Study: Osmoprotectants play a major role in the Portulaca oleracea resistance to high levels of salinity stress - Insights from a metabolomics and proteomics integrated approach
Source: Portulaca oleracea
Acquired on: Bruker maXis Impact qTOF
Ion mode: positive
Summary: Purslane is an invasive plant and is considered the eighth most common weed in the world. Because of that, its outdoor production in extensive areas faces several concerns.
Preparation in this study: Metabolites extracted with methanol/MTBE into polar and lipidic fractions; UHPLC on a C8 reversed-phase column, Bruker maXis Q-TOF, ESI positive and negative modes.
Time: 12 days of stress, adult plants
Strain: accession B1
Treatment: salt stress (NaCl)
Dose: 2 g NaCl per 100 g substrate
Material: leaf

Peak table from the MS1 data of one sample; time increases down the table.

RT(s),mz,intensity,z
575,720.527,8.4e2,-
576,501.466,1.4e3,1
576,671.544,8.8e2,-
578,293.176,2.3e3,-
578,653.565,2.0e3,1
578,894.657,1.0e3,-
578,593.565,9.8e2,-
578,489.807,9.1e2,-
578,700.846,8.9e2,-
578,613.573,1.0e3,-
579,889.569,2.1e3,-
579,299.259,8.9e2,-
580,910.547,1.4e3,-
580,894.319,9.6e2,-
581,720.193,1.3e3,-
581,955.188,8.8e2,-
581,681.496,9.3e2,-
582,306.895,1.1e3,-
583,609.539,1.7e3,1
583,780.559,1.4e3,2
583,954.688,1.0e3,-
583,894.319,9.6e2,-
584,654.334,1.1e3,-
584,526.432,9.5e2,-
584,621.581,1.4e3,-
584,486.308,1.1e3,-
585,588.610,1.9e3,1
585,453.787,1.5e3,-
585,523.866,1.3e3,-
585,495.835,9.9e2,-
585,377.328,9.8e2,-
585,471.871,1.7e3,-
585,513.845,1.3e3,-
585,336.930,1.3e3,-
585,509.852,1.0e3,-
585,473.830,9.9e2,-
586,393.298,1.4e3,-
586,874.972,8.4e2,-
587,904.834,1.1e3,-
587,461.365,9.3e2,-
589,797.918,1.0e3,-
589,855.625,1.1e3,-
589,430.913,1.0e3,-
590,810.081,9.4e2,-
590,867.624,1.0e3,-
590,378.902,9.1e2,-
590,327.080,8.2e2,-
591,926.168,1.1e3,-
591,706.654,8.6e2,-
592,431.245,1.2e3,-
593,720.193,1.1e3,-
593,817.263,9.0e2,-
594,324.154,1.1e3,-
594,681.165,9.4e2,3
595,900.736,1.4e3,-
595,861.659,1.1e3,-
595,664.466,8.8e2,-
595,856.704,8.5e2,-
595,781.062,8.2e2,-
595,344.229,1.1e3,-
595,878.642,8.3e2,-
596,954.686,9.5e2,-
597,877.635,9.4e2,-
597,491.840,1.4e3,-
597,523.866,1.3e3,-
597,984.209,8.7e2,-
597,453.787,8.2e2,-
598,809.581,9.8e2,-
598,868.124,9.2e2,-
598,897.146,1.2e3,-
598,816.596,9.9e2,-
598,354.285,9.3e2,-
599,700.511,9.9e2,3
599,838.602,9.0e2,-
599,315.159,1.1e3,-
599,751.539,8.2e2,-
600,345.135,1.4e3,-
600,844.682,9.9e2,-
600,452.397,8.5e2,-
601,438.380,1.0e3,-
601,360.323,9.8e2,-
601,306.895,9.7e2,-
601,682.572,8.6e2,-
601,923.015,1.3e3,-
601,549.410,9.6e2,-
602,388.256,1.1e3,-
602,926.167,8.2e2,2
602,722.531,1.3e3,-
603,300.897,1.2e3,-
603,1070.767,8.5e2,-
603,661.816,8.2e2,-
603,720.527,1.3e3,-
603,509.851,1.2e3,-
604,1013.229,1.2e3,-
604,797.582,9.2e2,-
604,896.643,1.1e3,1
604,367.114,9.0e2,-
605,739.207,9.5e2,-
606,721.533,2.0e3,-
606,780.560,1.0e3,2
